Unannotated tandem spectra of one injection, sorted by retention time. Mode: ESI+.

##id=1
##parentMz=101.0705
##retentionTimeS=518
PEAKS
m/z: 101.072 Int.: 100
$$$$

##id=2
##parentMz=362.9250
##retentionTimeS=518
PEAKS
m/z: 226.953 Int.: 100;
m/z: 158.961 Int.: 74;
m/z: 305.243 Int.: 55;
m/z: 132.988 Int.: 51;
m/z: 107.968 Int.: 48;
m/z: 163.075 Int.: 42;
m/z: 200.966 Int.: 41;
m/z: 296.870 Int.: 38;
m/z: 361.320 Int.: 38;
m/z: 182.896 Int.: 38;
m/z: 90.972 Int.: 35;
m/z: 320.303 Int.: 35;
m/z: 184.916 Int.: 29;
m/z: 250.859 Int.: 28;
m/z: 237.056 Int.: 25;
m/z: 252.869 Int.: 25;
m/z: 327.282 Int.: 25;
m/z: 295.937 Int.: 18;
m/z: 130.996 Int.: 14
$$$$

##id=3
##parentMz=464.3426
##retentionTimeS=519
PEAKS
m/z: 149.058 Int.: 100;
m/z: 281.248 Int.: 92;
m/z: 267.232 Int.: 38;
m/z: 208.880 Int.: 29;
m/z: 428.253 Int.: 29;
m/z: 150.059 Int.: 28;
m/z: 99.044 Int.: 26;
m/z: 163.076 Int.: 26;
m/z: 282.256 Int.: 25;
m/z: 109.103 Int.: 24;
m/z: 364.794 Int.: 24;
m/z: 239.151 Int.: 24;
m/z: 407.285 Int.: 24;
m/z: 183.211 Int.: 24;
m/z: 315.755 Int.: 23;
m/z: 268.234 Int.: 22;
m/z: 136.068 Int.: 22;
m/z: 184.886 Int.: 19;
m/z: 411.004 Int.: 19;
m/z: 105.032 Int.: 19;
m/z: 200.958 Int.: 19;
m/z: 457.338 Int.: 19;
m/z: 117.052 Int.: 18;
m/z: 277.828 Int.: 18;
m/z: 295.333 Int.: 18;
m/z: 226.951 Int.: 17;
m/z: 315.176 Int.: 17;
m/z: 428.348 Int.: 17
$$$$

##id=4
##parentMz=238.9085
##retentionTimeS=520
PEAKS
m/z: 90.976 Int.: 100;
m/z: 133.996 Int.: 47;
m/z: 105.032 Int.: 47;
m/z: 156.990 Int.: 37;
m/z: 219.212 Int.: 31
$$$$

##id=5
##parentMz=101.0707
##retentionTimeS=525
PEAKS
m/z: 101.071 Int.: 100;
m/z: 100.110 Int.: 39
$$$$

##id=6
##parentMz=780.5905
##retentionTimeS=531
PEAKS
m/z: 232.848 Int.: 100;
m/z: 270.113 Int.: 100;
m/z: 369.280 Int.: 85;
m/z: 115.109 Int.: 84;
m/z: 773.283 Int.: 82;
m/z: 90.978 Int.: 79;
m/z: 215.126 Int.: 79;
m/z: 310.278 Int.: 78;
m/z: 356.793 Int.: 77;
m/z: 410.319 Int.: 75;
m/z: 762.513 Int.: 75;
m/z: 578.691 Int.: 73;
m/z: 734.586 Int.: 73;
m/z: 256.237 Int.: 71;
m/z: 389.137 Int.: 70;
m/z: 391.285 Int.: 70;
m/z: 414.825 Int.: 70;
m/z: 407.285 Int.: 68;
m/z: 343.212 Int.: 67;
m/z: 772.835 Int.: 67;
m/z: 385.230 Int.: 66;
m/z: 421.945 Int.: 66;
m/z: 687.485 Int.: 66;
m/z: 773.156 Int.: 66;
m/z: 173.152 Int.: 64;
m/z: 296.865 Int.: 64;
m/z: 504.104 Int.: 64;
m/z: 537.789 Int.: 64
$$$$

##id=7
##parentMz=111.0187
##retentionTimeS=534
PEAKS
m/z: 109.014 Int.: 100;
m/z: 100.029 Int.: 43
$$$$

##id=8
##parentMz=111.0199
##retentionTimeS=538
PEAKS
m/z: 109.023 Int.: 100;
m/z: 111.022 Int.: 52;
m/z: 106.013 Int.: 31
$$$$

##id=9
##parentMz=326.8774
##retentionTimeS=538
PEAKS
m/z: 158.965 Int.: 100;
m/z: 90.977 Int.: 71;
m/z: 325.242 Int.: 47;
m/z: 279.907 Int.: 30;
m/z: 282.851 Int.: 28;
m/z: 132.981 Int.: 24;
m/z: 270.247 Int.: 24;
m/z: 190.971 Int.: 22;
m/z: 182.880 Int.: 21;
m/z: 269.999 Int.: 21;
m/z: 80.948 Int.: 20;
m/z: 189.050 Int.: 20;
m/z: 311.190 Int.: 20;
m/z: 233.905 Int.: 19;
m/z: 184.891 Int.: 18;
m/z: 216.929 Int.: 17;
m/z: 255.118 Int.: 17;
m/z: 262.886 Int.: 17;
m/z: 201.107 Int.: 15;
m/z: 128.952 Int.: 12;
m/z: 128.972 Int.: 8
$$$$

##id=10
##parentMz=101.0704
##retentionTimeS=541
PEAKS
m/z: 101.071 Int.: 100
$$$$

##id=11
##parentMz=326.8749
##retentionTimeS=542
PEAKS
m/z: 158.962 Int.: 100;
m/z: 117.089 Int.: 42;
m/z: 303.911 Int.: 37;
m/z: 308.290 Int.: 35;
m/z: 263.886 Int.: 33;
m/z: 90.976 Int.: 32;
m/z: 215.890 Int.: 27;
m/z: 216.920 Int.: 20;
m/z: 283.815 Int.: 12;
m/z: 85.921 Int.: 4
$$$$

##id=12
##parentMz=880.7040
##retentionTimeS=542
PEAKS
m/z: 880.705 Int.: 100;
m/z: 281.246 Int.: 62;
m/z: 233.978 Int.: 39;
m/z: 497.840 Int.: 38;
m/z: 224.167 Int.: 34;
m/z: 216.896 Int.: 32;
m/z: 456.693 Int.: 30;
m/z: 614.847 Int.: 29;
m/z: 267.233 Int.: 28;
m/z: 237.182 Int.: 28;
m/z: 553.260 Int.: 28;
m/z: 876.647 Int.: 27;
m/z: 95.104 Int.: 27;
m/z: 242.192 Int.: 26;
m/z: 865.535 Int.: 26;
m/z: 345.773 Int.: 25;
m/z: 384.283 Int.: 24;
m/z: 877.318 Int.: 24;
m/z: 312.165 Int.: 23;
m/z: 115.088 Int.: 23;
m/z: 226.956 Int.: 23;
m/z: 510.908 Int.: 23;
m/z: 293.276 Int.: 23;
m/z: 554.827 Int.: 23;
m/z: 714.543 Int.: 22;
m/z: 352.794 Int.: 22;
m/z: 877.501 Int.: 22;
m/z: 496.807 Int.: 21
$$$$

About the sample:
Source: Homo sapiens
Instrument: maXis
Sample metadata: material: skin swab, Armpit; clinical group: healthy; method: C18 positive ESI, maXis Q-TOF; treatment: personal products resumed; time: week 9
Dataset: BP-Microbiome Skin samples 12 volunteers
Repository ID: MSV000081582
